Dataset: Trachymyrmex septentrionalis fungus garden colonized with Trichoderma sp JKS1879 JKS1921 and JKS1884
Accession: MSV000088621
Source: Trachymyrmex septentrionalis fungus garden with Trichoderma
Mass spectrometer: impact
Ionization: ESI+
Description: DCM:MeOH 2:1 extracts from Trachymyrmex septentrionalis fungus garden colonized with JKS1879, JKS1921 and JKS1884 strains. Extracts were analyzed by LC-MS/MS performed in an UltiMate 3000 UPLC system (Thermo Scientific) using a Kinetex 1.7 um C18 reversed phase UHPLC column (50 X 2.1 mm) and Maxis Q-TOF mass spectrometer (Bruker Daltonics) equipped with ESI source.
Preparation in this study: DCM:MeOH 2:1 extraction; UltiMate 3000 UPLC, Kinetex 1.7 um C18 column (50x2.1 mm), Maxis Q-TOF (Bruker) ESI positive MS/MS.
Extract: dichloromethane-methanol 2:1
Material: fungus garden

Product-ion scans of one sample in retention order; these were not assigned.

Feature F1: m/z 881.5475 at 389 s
{"peaks": [[512.3071, 100], [413.2382, 66], [612.4072, 54], [739.4356, 40], [300.1554, 35], [498.2920, 32], [839.5341, 31], [381.2485, 31], [608.3773, 29], [513.3100, 29]]}

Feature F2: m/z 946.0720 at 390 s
{"peaks": [[755.4668, 100], [756.4692, 42], [738.4150, 35], [440.2496, 32], [653.3610, 24], [355.1973, 18], [769.4850, 15], [739.4175, 14], [851.4995, 12], [757.4741, 9]]}

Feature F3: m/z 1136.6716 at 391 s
{"peaks": [[738.4142, 100], [440.2491, 83], [653.3611, 64], [739.4164, 39], [355.1971, 39], [851.4987, 28], [654.3641, 23], [441.2529, 21], [568.3090, 15], [852.5037, 14]]}

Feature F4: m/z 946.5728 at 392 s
{"peaks": [[755.4675, 100], [756.4710, 45], [440.2489, 45], [738.4154, 42], [653.3596, 34], [355.1985, 27], [768.4996, 26], [851.5016, 19], [739.4190, 18], [769.4836, 17]]}

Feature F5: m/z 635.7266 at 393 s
{"peaks": [[270.1454, 100], [355.1967, 93], [282.1807, 67], [199.1090, 65], [299.1723, 39], [440.2475, 32], [356.2005, 28], [197.1299, 27], [384.2243, 21], [242.1497, 18]]}

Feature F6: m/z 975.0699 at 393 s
{"peaks": [[975.0707, 100], [790.4819, 76], [738.4191, 35], [440.2474, 33], [791.4883, 29], [653.3603, 25], [355.1964, 25], [768.5018, 23], [739.4146, 18], [769.4914, 15]]}

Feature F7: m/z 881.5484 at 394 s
{"peaks": [[512.3065, 100], [413.2403, 67], [612.4067, 64], [381.2492, 50], [300.1552, 44], [853.5542, 39], [184.0766, 37], [725.4184, 35], [296.1965, 33], [648.4129, 33]]}

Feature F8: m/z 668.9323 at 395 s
{"peaks": [[368.2527, 100], [269.1860, 80], [453.3066, 51], [340.2599, 34], [212.1664, 32], [299.1699, 31], [369.2570, 19], [356.1903, 17], [469.2780, 16], [512.2819, 15]]}

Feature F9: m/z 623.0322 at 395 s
{"peaks": [[540.0050, 100], [623.0312, 94], [477.9886, 37], [558.0150, 33], [393.9690, 23], [475.9930, 21], [455.9877, 21], [415.9693, 16], [413.9762, 14], [541.0078, 12]]}

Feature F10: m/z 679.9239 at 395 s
{"peaks": [[269.1861, 100], [368.2528, 79], [212.1648, 49], [340.2601, 36], [453.3068, 35], [369.2577, 32], [184.0757, 23], [256.2242, 23], [118.1261, 19], [284.2242, 19]]}

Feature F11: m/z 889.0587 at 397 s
{"peaks": [[512.3075, 100], [413.2371, 53], [626.4229, 37], [513.3083, 34], [739.4360, 31], [300.1567, 30], [381.2499, 21], [608.3798, 20], [853.5454, 18], [740.4388, 16]]}

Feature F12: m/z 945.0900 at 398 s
{"peaks": [[768.4985, 100], [769.4990, 49], [738.4139, 31], [440.2481, 27], [653.3623, 19], [355.1968, 15], [770.4979, 14], [739.4156, 11], [282.1805, 10], [851.5031, 10]]}

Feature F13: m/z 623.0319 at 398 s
{"peaks": [[540.0054, 100], [623.0311, 86], [477.9878, 34], [558.0146, 31], [393.9686, 20], [475.9927, 18], [455.9870, 17], [413.9758, 13], [415.9703, 12], [331.9526, 10]]}

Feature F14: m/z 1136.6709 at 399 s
{"peaks": [[440.2490, 100], [738.4144, 84], [653.3608, 58], [355.1980, 48], [739.4163, 34], [441.2532, 23], [851.5024, 21], [654.3652, 20], [270.1435, 13], [852.5060, 13]]}

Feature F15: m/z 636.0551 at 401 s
{"peaks": [[355.1968, 100], [270.1447, 92], [282.1809, 69], [199.1090, 52], [440.2495, 39], [299.1712, 31], [197.1296, 24], [395.2648, 22], [384.2228, 20], [356.1991, 19]]}

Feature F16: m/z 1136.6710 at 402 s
{"peaks": [[440.2502, 100], [738.4156, 86], [653.3621, 66], [355.1965, 45], [654.3655, 26], [739.4177, 26], [441.2515, 24], [568.3066, 20], [851.4996, 19], [270.1444, 13]]}

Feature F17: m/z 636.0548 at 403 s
{"peaks": [[355.1976, 100], [270.1441, 95], [282.1809, 88], [199.1087, 60], [440.2513, 42], [197.1289, 37], [299.1711, 35], [169.1358, 23], [271.1500, 23], [384.2231, 23]]}

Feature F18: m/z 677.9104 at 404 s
{"peaks": [[256.2272, 100], [284.2177, 28], [482.2932, 20], [173.1303, 18], [269.1861, 17], [195.1000, 14], [261.1112, 14], [251.1250, 14], [312.1537, 13], [262.1141, 13]]}

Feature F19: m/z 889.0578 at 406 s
{"peaks": [[512.3065, 100], [413.2380, 58], [612.4082, 58], [739.4390, 40], [300.1553, 39], [381.2484, 32], [498.2913, 28], [513.3083, 28], [622.3913, 26], [853.5509, 21]]}

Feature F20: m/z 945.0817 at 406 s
{"peaks": [[769.4842, 100], [770.4866, 43], [440.2500, 31], [738.4138, 27], [653.3636, 22], [355.1952, 16], [282.1815, 12], [739.4166, 12], [771.4894, 11], [851.4982, 10]]}

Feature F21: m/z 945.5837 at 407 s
{"peaks": [[769.4824, 100], [770.4865, 45], [738.4150, 28], [440.2499, 26], [653.3631, 24], [355.1962, 15], [771.4884, 11], [739.4185, 11], [395.2652, 10], [282.1803, 10]]}

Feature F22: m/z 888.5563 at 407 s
{"peaks": [[512.3076, 100], [413.2390, 49], [612.4085, 44], [300.1554, 39], [739.4374, 33], [513.3065, 26], [381.2494, 25], [740.4361, 19], [613.4084, 17], [622.3929, 17]]}

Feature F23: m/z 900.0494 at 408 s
{"peaks": [[512.3062, 100], [300.1534, 45], [413.2384, 43], [634.3875, 41], [513.3056, 31], [875.5336, 26], [876.5319, 22], [414.2443, 20], [739.4289, 16], [740.4290, 14]]}

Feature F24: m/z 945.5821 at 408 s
{"peaks": [[769.4822, 100], [770.4869, 48], [440.2503, 45], [738.4171, 33], [355.1973, 26], [653.3649, 23], [282.1820, 20], [395.2652, 16], [739.4204, 13], [654.3629, 13]]}

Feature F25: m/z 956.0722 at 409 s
{"peaks": [[769.4846, 100], [440.2523, 94], [355.1961, 66], [791.4616, 63], [738.4160, 61], [770.4738, 58], [653.3576, 56], [792.4640, 41], [739.4097, 35], [441.2519, 32]]}

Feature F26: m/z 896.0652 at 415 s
{"peaks": [[512.3065, 100], [413.2407, 53], [739.4369, 38], [300.1526, 36], [626.4228, 34], [381.2472, 30], [627.4261, 21], [622.3942, 18], [296.1983, 17], [414.2336, 17]]}

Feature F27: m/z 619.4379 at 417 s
{"peaks": [[619.4389, 100], [540.0051, 32], [558.0188, 12], [477.9879, 11], [393.9687, 8], [475.9935, 5], [415.9737, 5], [455.9860, 5], [413.9758, 5], [331.9523, 4]]}

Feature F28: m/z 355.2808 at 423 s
{"peaks": [[355.2805, 100], [338.3758, 47], [296.3323, 23], [339.3785, 12], [297.3342, 7], [100.1179, 3], [95.0921, 3], [336.3617, 2], [282.3143, 2], [117.0753, 2]]}

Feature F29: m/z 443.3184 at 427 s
{"peaks": [[173.0947, 100], [145.1029, 73], [229.1241, 68], [147.0838, 56], [175.1107, 56], [255.1771, 55], [395.2985, 55], [159.1203, 54], [193.1037, 53], [143.0881, 52]]}

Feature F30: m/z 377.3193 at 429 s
{"peaks": [[157.1038, 100], [377.3190, 59], [159.1193, 58], [149.1349, 12], [158.1078, 12], [171.1191, 11], [142.0807, 8], [197.1334, 8], [253.1947, 5], [107.0905, 5]]}

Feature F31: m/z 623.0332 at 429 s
{"peaks": [[623.0323, 100], [540.0054, 97], [477.9881, 35], [558.0165, 29], [475.9927, 19], [455.9882, 19], [393.9691, 17], [413.9771, 13], [331.9541, 12], [415.9692, 12]]}

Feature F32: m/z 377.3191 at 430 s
{"peaks": [[157.1038, 100], [159.1195, 55], [377.3198, 49], [171.1183, 11], [158.1073, 10], [149.1355, 10], [197.1336, 7], [142.0805, 7], [251.1796, 6], [253.1966, 6]]}

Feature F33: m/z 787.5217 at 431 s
{"peaks": [[184.0752, 100], [169.1246, 13], [127.1163, 13], [151.1142, 10], [109.1082, 7], [187.1345, 7], [133.1060, 6], [123.1225, 3], [185.0773, 3], [107.0911, 2]]}

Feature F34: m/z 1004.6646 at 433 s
{"peaks": [[1004.6648, 100], [758.5189, 8], [759.5178, 3], [944.6440, 2], [760.5172, 1], [1002.6463, 1], [196.0605, 1], [547.2682, 1], [1002.6881, 1], [261.1035, 1]]}

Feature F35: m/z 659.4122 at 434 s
{"peaks": [[264.0961, 100], [235.0942, 65], [293.1003, 47], [247.1326, 41], [247.0938, 25], [237.1088, 25], [263.0899, 22], [261.1472, 22], [331.1931, 21], [541.3107, 20]]}

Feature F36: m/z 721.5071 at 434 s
{"peaks": [[721.5084, 100], [184.0738, 6], [333.2008, 3], [568.3519, 2], [105.0746, 2], [631.3804, 2], [179.1464, 2], [163.1044, 2], [229.1516, 2], [719.4775, 2]]}

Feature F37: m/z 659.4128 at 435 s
{"peaks": [[293.0983, 100], [264.0977, 99], [247.0944, 50], [247.1310, 34], [207.0997, 29], [363.1770, 29], [235.0967, 25], [294.1036, 23], [237.1080, 17], [373.2301, 16]]}

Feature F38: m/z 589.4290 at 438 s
{"peaks": [[589.4280, 100], [411.3599, 19], [412.3645, 4], [315.2356, 1], [429.3801, 1], [161.1382, 1], [481.2939, 1]]}

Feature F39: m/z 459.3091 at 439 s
{"peaks": [[149.1357, 100], [315.2319, 78], [191.1084, 43], [245.1543, 35], [219.2107, 28], [107.0904, 22], [316.2345, 20], [121.1054, 17], [457.3523, 16], [147.1205, 16]]}

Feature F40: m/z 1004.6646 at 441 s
{"peaks": [[1004.6664, 100], [758.5182, 9], [759.5135, 2], [944.6623, 2], [335.2222, 2], [481.2917, 2], [519.3143, 2], [247.1345, 2], [348.1860, 1], [107.0951, 1]]}

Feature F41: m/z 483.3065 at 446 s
{"peaks": [[483.3059, 100], [357.2393, 53], [358.2433, 14], [481.2942, 5], [480.5465, 4], [481.5549, 3], [355.2251, 3], [375.2432, 2]]}

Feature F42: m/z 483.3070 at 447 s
{"peaks": [[483.3073, 100], [357.2386, 43], [481.2944, 14], [358.2409, 12], [480.5485, 11], [481.5575, 6], [355.2133, 6], [481.3749, 4], [480.3577, 4], [447.2744, 3]]}

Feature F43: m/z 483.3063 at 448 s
{"peaks": [[483.3035, 100], [357.2384, 56], [481.2908, 20], [358.2420, 17], [355.2219, 15], [480.5454, 14], [481.5521, 11], [356.2260, 6], [375.2463, 6], [135.1206, 5]]}

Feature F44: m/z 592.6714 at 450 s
{"peaks": [[592.6732, 100], [590.6464, 3], [133.1068, 3], [532.2336, 3], [487.2429, 2], [531.2305, 2], [340.3951, 2], [284.3359, 2], [331.1819, 2], [121.1101, 1]]}

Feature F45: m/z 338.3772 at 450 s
{"peaks": [[338.3747, 100], [336.3636, 14], [284.3264, 10], [98.1124, 7], [114.0986, 6], [97.1090, 5], [117.0729, 4], [296.2565, 4], [282.3268, 4], [224.1439, 4]]}

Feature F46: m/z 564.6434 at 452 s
{"peaks": [[564.6433, 100], [562.6354, 3], [97.0691, 2], [145.1040, 2], [282.2798, 2], [173.1316, 2], [166.0972, 2], [231.0990, 2], [210.0350, 1], [296.3323, 1]]}

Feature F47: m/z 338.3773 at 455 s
{"peaks": [[338.3766, 100], [336.3611, 6], [284.3346, 4], [241.1891, 2], [121.0731, 2], [123.1274, 2], [157.1055, 2], [318.0806, 2], [107.0881, 2], [111.1176, 2]]}

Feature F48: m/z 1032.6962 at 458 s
{"peaks": [[1032.6992, 100], [758.5153, 12], [759.5250, 8], [1029.6654, 8], [666.4267, 7], [440.2430, 7], [208.1008, 7], [1030.6689, 6], [592.6749, 6], [121.1070, 6]]}

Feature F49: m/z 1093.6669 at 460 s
{"peaks": [[1093.6682, 100], [933.5588, 26], [934.5639, 14], [947.5785, 11], [1005.5770, 8], [773.4492, 8], [787.4645, 8], [935.5613, 7], [769.4509, 7], [931.5829, 7]]}

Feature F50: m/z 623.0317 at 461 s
{"peaks": [[623.0320, 100], [540.0063, 97], [477.9889, 39], [558.0155, 34], [475.9941, 24], [393.9702, 23], [455.9850, 21], [415.9707, 15], [413.9763, 14], [331.9519, 12]]}

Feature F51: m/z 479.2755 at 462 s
{"peaks": [[479.2783, 100], [355.2228, 43], [477.3157, 10], [356.2309, 10], [228.2668, 5], [207.1004, 5], [201.1215, 4], [96.0970, 4], [247.1339, 3], [160.9967, 3]]}

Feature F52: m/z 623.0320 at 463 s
{"peaks": [[540.0050, 100], [623.0314, 94], [477.9882, 42], [558.0173, 30], [475.9934, 21], [455.9866, 20], [393.9685, 20], [413.9741, 15], [415.9731, 13], [541.0093, 13]]}

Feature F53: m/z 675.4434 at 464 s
{"peaks": [[251.0896, 100], [207.1009, 28], [251.1246, 21], [219.1012, 19], [363.2140, 19], [252.0915, 12], [247.1312, 11], [265.1019, 7], [247.0992, 5], [364.2142, 5]]}

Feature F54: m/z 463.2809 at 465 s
{"peaks": [[463.2795, 100], [355.2229, 46], [356.2266, 15], [373.2345, 3], [109.1070, 1], [301.2121, 1], [248.1557, 1], [111.0456, 1], [432.3164, 1], [111.0834, 1]]}

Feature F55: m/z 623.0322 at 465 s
{"peaks": [[623.0324, 100], [540.0059, 94], [477.9899, 40], [558.0156, 35], [475.9944, 24], [393.9698, 20], [455.9851, 19], [413.9759, 17], [415.9720, 14], [541.0073, 12]]}

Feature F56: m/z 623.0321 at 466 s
{"peaks": [[623.0329, 100], [540.0059, 98], [477.9877, 40], [558.0165, 36], [475.9939, 26], [393.9695, 25], [455.9864, 23], [413.9763, 18], [415.9718, 16], [541.0082, 12]]}

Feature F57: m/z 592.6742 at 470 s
{"peaks": [[592.6734, 100], [590.6569, 3], [340.3972, 2], [284.3307, 1], [533.2580, 1], [279.2341, 1], [117.0748, 1], [209.1211, 1], [187.1515, 1], [259.2021, 1]]}

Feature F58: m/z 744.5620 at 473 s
{"peaks": [[272.2583, 100], [292.2633, 55], [275.2371, 55], [274.2548, 36], [184.0753, 35], [257.2248, 34], [546.4860, 32], [273.2615, 25], [245.2262, 19], [247.2435, 17]]}

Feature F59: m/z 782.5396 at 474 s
{"peaks": [[184.0748, 100], [782.5396, 39], [201.0380, 31], [203.0535, 25], [390.2970, 21], [320.2563, 19], [404.3109, 14], [554.3291, 10], [583.3691, 10], [612.3677, 10]]}

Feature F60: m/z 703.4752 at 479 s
{"peaks": [[615.3871, 100], [335.2196, 74], [463.2664, 62], [527.3003, 51], [597.3733, 50], [223.1312, 47], [211.0592, 45], [391.2442, 41], [184.0757, 40], [303.1601, 35]]}

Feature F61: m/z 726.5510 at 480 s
{"peaks": [[274.2525, 100], [275.2385, 73], [257.2265, 60], [245.2272, 41], [292.2624, 37], [184.0755, 31], [528.4738, 23], [193.1949, 22], [159.1218, 20], [546.4871, 18]]}

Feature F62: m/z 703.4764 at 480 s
{"peaks": [[487.2655, 100], [575.3510, 33], [184.0760, 31], [263.1254, 29], [463.2652, 27], [557.3461, 27], [615.3902, 27], [335.2198, 21], [446.2626, 20], [207.0995, 18]]}

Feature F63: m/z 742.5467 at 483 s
{"peaks": [[294.2777, 100], [272.2573, 80], [603.5358, 74], [276.2708, 71], [184.0755, 62], [566.5137, 55], [738.6224, 51], [138.0933, 48], [290.2474, 47], [282.2775, 45]]}

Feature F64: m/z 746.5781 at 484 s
{"peaks": [[294.2783, 100], [276.2675, 79], [272.2580, 78], [259.2419, 50], [184.0762, 50], [277.2523, 42], [566.5144, 42], [548.5034, 35], [282.2785, 30], [603.5309, 22]]}

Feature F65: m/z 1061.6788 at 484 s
{"peaks": [[1061.6714, 100], [973.5921, 54], [1059.6804, 52], [629.3993, 33], [755.4559, 29], [974.5955, 25], [489.2455, 24], [445.2515, 24], [335.2183, 23], [741.4491, 21]]}

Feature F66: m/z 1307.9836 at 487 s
{"peaks": [[451.3164, 100], [452.3202, 32], [469.3280, 22], [470.3319, 7], [879.6505, 6], [453.3233, 5], [880.6512, 4]]}

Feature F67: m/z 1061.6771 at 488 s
{"peaks": [[1061.6793, 100], [973.5880, 66], [974.5960, 40], [901.5625, 17], [813.4777, 17], [629.3669, 13], [715.4371, 13], [975.5897, 12], [1059.6648, 12], [902.5643, 12]]}

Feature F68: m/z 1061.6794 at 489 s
{"peaks": [[1061.6808, 100], [973.5885, 70], [974.5898, 33], [901.5654, 24], [813.4777, 24], [755.4716, 14], [975.5935, 12], [827.4935, 11], [741.4525, 11], [643.3848, 10]]}

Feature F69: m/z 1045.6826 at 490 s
{"peaks": [[1045.6862, 100], [957.5963, 46], [958.5956, 25], [1043.6606, 20], [797.4855, 16], [885.5704, 15], [701.4504, 14], [333.2036, 12], [699.4437, 12], [629.3620, 11]]}

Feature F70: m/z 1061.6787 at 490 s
{"peaks": [[1061.6826, 100], [973.5876, 48], [901.5690, 27], [755.4705, 25], [974.6006, 24], [741.4612, 22], [589.3372, 21], [603.3531, 20], [587.3549, 17], [813.4856, 16]]}

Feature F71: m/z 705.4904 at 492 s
{"peaks": [[487.2654, 100], [463.2668, 67], [184.0747, 62], [617.4028, 56], [575.3556, 50], [223.1303, 27], [557.3476, 26], [207.1010, 24], [464.2702, 23], [263.1245, 23]]}

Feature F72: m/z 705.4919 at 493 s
{"peaks": [[184.0757, 100], [487.2662, 91], [575.3552, 44], [463.2681, 42], [207.1011, 35], [557.3438, 34], [263.1266, 33], [423.2320, 29], [617.4004, 27], [488.2692, 24]]}

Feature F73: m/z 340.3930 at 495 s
{"peaks": [[340.3923, 100], [298.3097, 15], [256.2627, 4], [299.3148, 3], [338.3784, 1], [257.2672, 1], [338.3419, 1]]}

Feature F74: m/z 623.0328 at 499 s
{"peaks": [[540.0063, 100], [623.0336, 97], [477.9885, 41], [558.0181, 33], [475.9942, 27], [393.9699, 24], [620.7069, 21], [455.9850, 20], [415.9734, 16], [541.0102, 16]]}

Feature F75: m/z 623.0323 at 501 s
{"peaks": [[540.0065, 100], [623.0320, 96], [477.9879, 39], [558.0156, 36], [475.9920, 24], [620.7020, 23], [393.9703, 22], [455.9854, 19], [415.9699, 16], [413.9759, 15]]}

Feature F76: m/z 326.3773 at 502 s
{"peaks": [[326.3756, 100], [284.2924, 10], [324.3280, 7], [140.1116, 7], [324.2985, 6], [285.3025, 6], [120.0979, 4], [254.2501, 4], [324.3623, 3], [182.1927, 3]]}

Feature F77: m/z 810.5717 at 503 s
{"peaks": [[340.3912, 100], [201.0390, 66], [417.2547, 63], [810.5694, 62], [473.3154, 52], [348.2854, 42], [361.1961, 41], [203.0552, 40], [418.3285, 37], [313.1256, 25]]}

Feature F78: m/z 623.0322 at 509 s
{"peaks": [[540.0052, 100], [623.0320, 88], [477.9899, 39], [558.0159, 35], [620.7043, 28], [393.9693, 25], [455.9860, 24], [475.9937, 23], [415.9721, 16], [541.0080, 15]]}

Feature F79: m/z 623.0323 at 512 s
{"peaks": [[623.0320, 100], [540.0054, 98], [477.9891, 38], [558.0155, 34], [620.7037, 29], [475.9925, 22], [393.9688, 22], [455.9868, 17], [413.9754, 14], [415.9706, 14]]}

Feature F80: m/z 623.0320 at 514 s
{"peaks": [[623.0318, 100], [540.0052, 96], [477.9892, 33], [558.0165, 33], [620.7053, 31], [475.9934, 23], [455.9873, 20], [393.9694, 19], [413.9784, 16], [415.9719, 13]]}

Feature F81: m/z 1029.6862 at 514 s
{"peaks": [[1029.6886, 100], [941.6063, 58], [942.5997, 33], [943.6183, 29], [939.5809, 29], [335.2232, 27], [769.4807, 23], [601.3837, 22], [683.4413, 22], [923.5932, 22]]}

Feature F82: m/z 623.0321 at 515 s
{"peaks": [[540.0051, 100], [623.0317, 93], [477.9876, 41], [558.0149, 29], [620.7068, 26], [475.9926, 22], [455.9867, 21], [393.9708, 18], [415.9712, 15], [413.9739, 13]]}

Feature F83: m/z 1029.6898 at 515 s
{"peaks": [[941.5976, 100], [1029.6897, 86], [942.6017, 58], [853.5054, 45], [335.2179, 32], [755.4689, 31], [683.4496, 24], [854.5117, 23], [627.3787, 23], [823.5036, 22]]}

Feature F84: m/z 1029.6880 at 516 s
{"peaks": [[941.5988, 100], [1029.6879, 79], [942.6004, 48], [335.2165, 33], [853.5158, 32], [755.4691, 24], [333.2040, 23], [445.2446, 21], [317.2084, 21], [854.5084, 21]]}

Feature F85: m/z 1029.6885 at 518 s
{"peaks": [[941.5995, 100], [1029.6897, 77], [942.6020, 60], [781.4857, 35], [853.5129, 33], [629.3630, 28], [795.4998, 23], [854.5093, 19], [669.3954, 19], [943.6015, 18]]}

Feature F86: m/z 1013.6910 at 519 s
{"peaks": [[1013.6923, 100], [925.5989, 81], [926.6018, 49], [1011.6759, 35], [927.5980, 24], [741.4820, 23], [908.5857, 19], [773.4734, 19], [907.5906, 17], [757.4832, 17]]}

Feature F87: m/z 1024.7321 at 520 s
{"peaks": [[941.5987, 100], [813.4898, 62], [277.2142, 62], [259.2074, 57], [135.1191, 54], [755.4734, 51], [741.4612, 51], [739.4731, 49], [901.5624, 41], [261.2165, 39]]}

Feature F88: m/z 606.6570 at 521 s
{"peaks": [[606.6546, 100], [267.2670, 4], [340.3929, 4], [296.3329, 4], [323.3308, 4], [590.6561, 3], [604.6309, 3], [604.6935, 3], [352.3912, 3], [284.3242, 3]]}

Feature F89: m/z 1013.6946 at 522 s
{"peaks": [[1013.6981, 100], [925.6072, 78], [926.6100, 55], [853.5883, 24], [741.4943, 22], [701.4613, 21], [781.4943, 21], [867.5923, 19], [837.5087, 19], [927.6188, 18]]}

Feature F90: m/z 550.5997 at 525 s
{"peaks": [[296.3282, 100], [267.2680, 33], [268.2691, 19], [300.3242, 19], [534.5880, 18], [284.3286, 16], [548.5963, 14], [297.3257, 10], [393.1678, 9], [282.3163, 7]]}

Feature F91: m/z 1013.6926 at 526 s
{"peaks": [[1013.6915, 100], [1011.6655, 75], [925.6069, 69], [923.5770, 59], [885.5739, 48], [739.4859, 47], [867.5931, 37], [335.2155, 33], [742.4609, 33], [924.5853, 31]]}

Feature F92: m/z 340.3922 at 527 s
{"peaks": [[340.3922, 100], [338.3418, 11]]}

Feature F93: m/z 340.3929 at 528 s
{"peaks": [[340.3923, 100], [338.3398, 5], [338.3836, 1], [298.3435, 1]]}

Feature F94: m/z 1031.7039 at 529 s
{"peaks": [[1031.7131, 100], [943.6166, 51], [944.6155, 50], [741.4661, 27], [557.3416, 21], [783.4937, 21], [629.3703, 21], [871.5941, 21], [813.4723, 19], [755.4705, 17]]}

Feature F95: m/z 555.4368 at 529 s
{"peaks": [[552.6057, 100], [553.6068, 78], [296.3317, 61], [287.1588, 47], [156.0691, 36], [130.0902, 30], [128.0736, 26], [297.3353, 25], [116.0733, 17], [241.1576, 16]]}

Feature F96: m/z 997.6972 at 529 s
{"peaks": [[997.7058, 100], [995.6822, 67], [907.6058, 67], [909.6124, 63], [869.5748, 38], [910.6205, 35], [335.2208, 34], [781.4863, 31], [908.5942, 31], [333.2014, 30]]}

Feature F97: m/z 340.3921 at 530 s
{"peaks": [[340.3929, 100], [338.3390, 3]]}

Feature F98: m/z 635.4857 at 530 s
{"peaks": [[547.3946, 100], [395.2759, 73], [213.0746, 66], [635.4866, 34], [548.3979, 29], [617.4781, 29], [409.2924, 20], [451.3356, 16], [506.3950, 15], [618.4781, 15]]}

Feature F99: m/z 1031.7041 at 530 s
{"peaks": [[1031.7091, 100], [741.4808, 54], [629.3666, 49], [781.4916, 44], [589.3292, 41], [943.6188, 38], [757.4865, 34], [743.4779, 34], [903.5834, 34], [643.3896, 34]]}

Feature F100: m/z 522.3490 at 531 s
{"peaks": [[520.5789, 100], [296.3323, 68], [268.3009, 51], [270.3167, 45], [239.2384, 27], [268.2693, 25], [239.1110, 20], [271.3130, 19], [506.5610, 19], [519.5711, 18]]}

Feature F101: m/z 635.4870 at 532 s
{"peaks": [[507.3664, 100], [508.3677, 42], [547.3947, 12], [395.2716, 12], [617.4754, 11], [635.4854, 10], [213.0735, 7], [326.3764, 6], [509.3646, 5], [632.5098, 5]]}

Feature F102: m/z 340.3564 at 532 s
{"peaks": [[340.3551, 100], [102.0966, 4], [338.3386, 2], [242.2471, 1], [228.2328, 1], [116.1109, 1], [158.1555, 1], [200.2026, 1], [172.1727, 1], [130.1248, 1]]}

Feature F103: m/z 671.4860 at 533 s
{"peaks": [[583.3972, 100], [431.2756, 65], [542.3919, 48], [584.4037, 42], [487.3343, 33], [418.2689, 32], [671.4874, 31], [209.1152, 28], [653.4836, 25], [432.2786, 23]]}

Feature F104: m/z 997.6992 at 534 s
{"peaks": [[909.6082, 100], [997.6974, 67], [910.6143, 58], [757.4962, 34], [821.5134, 31], [335.2169, 24], [911.6138, 24], [892.5968, 20], [869.5735, 20], [891.6032, 19]]}

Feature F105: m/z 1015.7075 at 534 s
{"peaks": [[1015.7024, 100], [1013.6948, 75], [925.5994, 44], [701.4570, 40], [885.5725, 35], [755.4665, 31], [926.5917, 30], [797.4863, 30], [927.6202, 30], [643.3785, 28]]}

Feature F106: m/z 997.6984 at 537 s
{"peaks": [[909.6091, 100], [997.6984, 87], [910.6154, 64], [335.2189, 48], [907.5976, 43], [757.4871, 42], [911.6139, 37], [869.5690, 35], [781.5128, 29], [758.4822, 29]]}

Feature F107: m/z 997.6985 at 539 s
{"peaks": [[909.6021, 100], [997.6946, 99], [869.5780, 84], [781.4938, 76], [910.6027, 63], [335.2162, 55], [757.4845, 50], [995.6924, 41], [907.5944, 41], [727.4790, 40]]}

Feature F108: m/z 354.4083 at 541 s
{"peaks": [[354.4081, 100], [102.0956, 1], [116.1106, 1], [352.3528, 1]]}

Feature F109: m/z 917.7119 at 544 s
{"peaks": [[757.6016, 100], [758.5995, 71], [917.7124, 66], [771.6135, 40], [755.6199, 31], [883.7046, 25], [772.6138, 21], [501.3611, 17], [573.4870, 12], [756.6191, 11]]}

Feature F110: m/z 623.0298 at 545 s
{"peaks": [[540.0086, 100], [623.0339, 87], [620.7101, 48], [477.9917, 38], [558.0184, 35], [475.9944, 25], [393.9697, 25], [455.9890, 20], [413.9760, 15], [541.0082, 12]]}

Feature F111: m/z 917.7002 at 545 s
{"peaks": [[757.6058, 100], [917.7120, 76], [758.6111, 44], [771.6189, 38], [755.6119, 33], [883.7099, 23], [772.6179, 20], [884.7089, 18], [573.4916, 17], [759.6073, 16]]}

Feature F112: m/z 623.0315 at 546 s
{"peaks": [[540.0046, 100], [623.0305, 75], [620.7037, 53], [477.9886, 40], [558.0138, 34], [393.9679, 27], [475.9926, 24], [455.9863, 22], [415.9722, 16], [541.0043, 14]]}

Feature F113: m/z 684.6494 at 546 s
{"peaks": [[282.2787, 100], [264.2674, 50], [300.2881, 44], [666.6378, 39], [265.2515, 22], [283.2797, 19], [252.2670, 13], [648.6273, 12], [301.2863, 12], [667.6399, 10]]}

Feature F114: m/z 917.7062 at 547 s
{"peaks": [[917.7050, 100], [757.5944, 97], [758.6047, 53], [771.6130, 49], [755.6074, 32], [772.6177, 28], [883.7087, 28], [501.3581, 21], [277.2141, 20], [884.7024, 16]]}

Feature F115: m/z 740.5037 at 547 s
{"peaks": [[737.6158, 100], [738.6212, 97], [474.3732, 85], [736.6066, 65], [475.3793, 61], [236.1486, 57], [647.4233, 49], [583.3135, 37], [500.3883, 33], [498.3808, 27]]}

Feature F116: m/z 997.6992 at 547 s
{"peaks": [[909.6085, 100], [997.6981, 68], [821.5178, 63], [335.2195, 51], [910.6126, 40], [669.3987, 39], [891.5970, 38], [597.3730, 36], [739.4756, 35], [822.5187, 35]]}

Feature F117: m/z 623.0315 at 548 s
{"peaks": [[623.0332, 100], [540.0073, 93], [620.7059, 55], [477.9883, 46], [558.0178, 33], [393.9703, 25], [475.9930, 22], [455.9904, 19], [413.9769, 16], [415.9725, 16]]}

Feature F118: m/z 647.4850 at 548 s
{"peaks": [[559.3936, 100], [211.0589, 28], [518.3900, 27], [560.4026, 26], [408.2764, 23], [407.2758, 23], [647.4771, 22], [198.0534, 21], [209.1140, 21], [247.1294, 18]]}
